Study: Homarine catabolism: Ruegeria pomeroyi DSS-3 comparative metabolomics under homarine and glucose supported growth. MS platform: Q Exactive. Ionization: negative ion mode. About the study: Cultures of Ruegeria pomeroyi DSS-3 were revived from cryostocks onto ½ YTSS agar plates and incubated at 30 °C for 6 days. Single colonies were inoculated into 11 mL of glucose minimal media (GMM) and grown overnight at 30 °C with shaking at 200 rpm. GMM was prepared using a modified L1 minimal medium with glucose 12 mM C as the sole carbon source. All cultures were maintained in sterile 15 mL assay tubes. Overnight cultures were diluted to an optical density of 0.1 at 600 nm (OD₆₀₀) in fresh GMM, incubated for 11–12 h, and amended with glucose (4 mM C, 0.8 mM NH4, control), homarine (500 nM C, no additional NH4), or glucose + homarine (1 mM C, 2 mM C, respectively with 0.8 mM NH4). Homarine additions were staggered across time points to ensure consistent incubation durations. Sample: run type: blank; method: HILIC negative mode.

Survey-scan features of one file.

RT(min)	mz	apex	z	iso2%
17.76	132.0556	7.3e5	-	-
17.79	83.0238	8.0e5	-	-
17.80	74.9925	4.0e5	-	-
17.83	112.9844	3.7e5	-	-
17.85	61.9870	7.9e5	-	-
17.85	74.9925	4.3e5	-	-
17.87	83.0238	1.1e6	-	-
17.87	91.0289	5.1e5	1	-
17.87	81.0445	4.5e5	-	-
17.93	90.9701	6.4e5	-	-
18.04	61.9870	7.7e5	-	-
18.14	90.9701	6.4e5	-	-
18.15	74.9925	4.0e5	-	-
18.18	91.0289	3.9e5	-	-
18.22	83.0238	1.0e6	-	-
18.26	109.0395	9.6e5	-	-
18.26	132.0556	5.8e5	-	-
18.26	91.0289	5.1e5	1	-
18.30	96.9588	3.6e5	-	-
18.42	90.9701	6.4e5	-	-
18.42	80.9639	5.3e5	-	-
18.42	74.9925	4.1e5	-	-
18.58	132.0556	6.9e5	-	-
18.58	74.9925	4.0e5	-	-
18.71	90.9701	6.5e5	-	-
18.76	81.0445	5.0e5	-	-
18.76	136.0505	4.8e5	1	-
18.76	65.0132	4.2e5	-	-
18.77	68.0129	6.0e5	-	-
18.77	80.9639	4.6e5	-	-
18.82	109.0395	1.3e6	-	-
18.82	91.0289	6.7e5	-	-
18.82	132.0556	6.5e5	-	-
18.82	145.0509	6.2e5	-	-
18.82	81.0445	4.7e5	-	-
18.82	82.0286	4.6e5	-	-
18.95	81.0445	4.4e5	1	-
19.06	90.9701	6.2e5	-	-
19.62	132.0556	6.9e5	-	-
19.62	74.9925	4.9e5	-	-
19.68	80.9639	4.7e5	-	-
19.71	136.0505	4.0e5	1	-
19.79	91.0289	5.2e5	-	-
20.04	80.9639	4.4e5	-	-
20.16	90.9701	7.1e5	-	-
20.19	132.0556	6.5e5	-	-
20.19	91.0289	5.4e5	-	-
20.30	74.9925	4.1e5	-	-
20.34	91.0289	6.2e5	1	-
20.38	61.9870	6.0e5	-	-
20.44	90.9701	7.5e5	-	-
20.54	80.9639	4.5e5	-	-
20.54	112.9844	3.9e5	-	-
20.60	81.0445	4.4e5	-	-
20.61	183.1119	3.9e5	-	-
20.63	80.9639	5.5e5	-	-
20.77	91.0289	6.0e5	1	-
20.82	74.9925	5.3e5	-	-
20.90	90.9701	7.4e5	-	-
20.98	90.9701	7.1e5	-	-
21.06	132.0556	8.1e5	-	-
21.15	81.0445	4.3e5	-	-
21.23	81.0445	4.6e5	-	-
21.25	122.0348	3.7e5	-	-
21.28	90.9701	6.9e5	-	-
21.29	80.9639	5.3e5	-	-
21.39	74.9925	4.8e5	-	-
21.40	61.9870	7.1e5	-	-
21.42	90.9701	7.0e5	-	-
21.48	92.0241	5.3e5	-	-
21.59	92.0241	5.2e5	-	-
21.61	136.0505	6.1e5	-	-
21.61	122.0348	5.4e5	-	-
21.62	132.0556	9.9e5	-	-
21.62	91.0289	7.7e5	-	-
21.64	92.0241	5.9e5	-	-
21.64	81.0445	5.5e5	-	-
21.64	134.0348	4.5e5	-	-
21.67	90.9700	7.6e5	-	-
21.74	74.9925	4.7e5	-	-
21.80	90.9701	8.2e5	-	-
21.81	122.0348	5.7e5	1	-
21.94	91.0289	8.9e5	-	-
21.94	68.0129	7.9e5	-	-
21.94	81.0445	5.4e5	-	-
22.11	90.9701	7.7e5	-	-
22.16	74.9925	4.6e5	-	-
22.19	65.0132	5.9e5	-	-
22.19	92.0241	5.4e5	1	-
22.24	112.9843	4.2e5	-	-
22.37	74.9925	4.7e5	-	-
22.41	90.9701	7.5e5	-	-
22.54	112.9843	3.8e5	-	-
22.59	90.9701	7.6e5	-	-
22.65	82.0285	6.6e5	-	-
22.65	92.0241	5.6e5	-	-
22.71	65.0132	6.3e5	-	-
22.73	90.9700	8.4e5	-	-
22.73	136.0505	6.3e5	-	-
22.73	92.0241	5.4e5	1	-
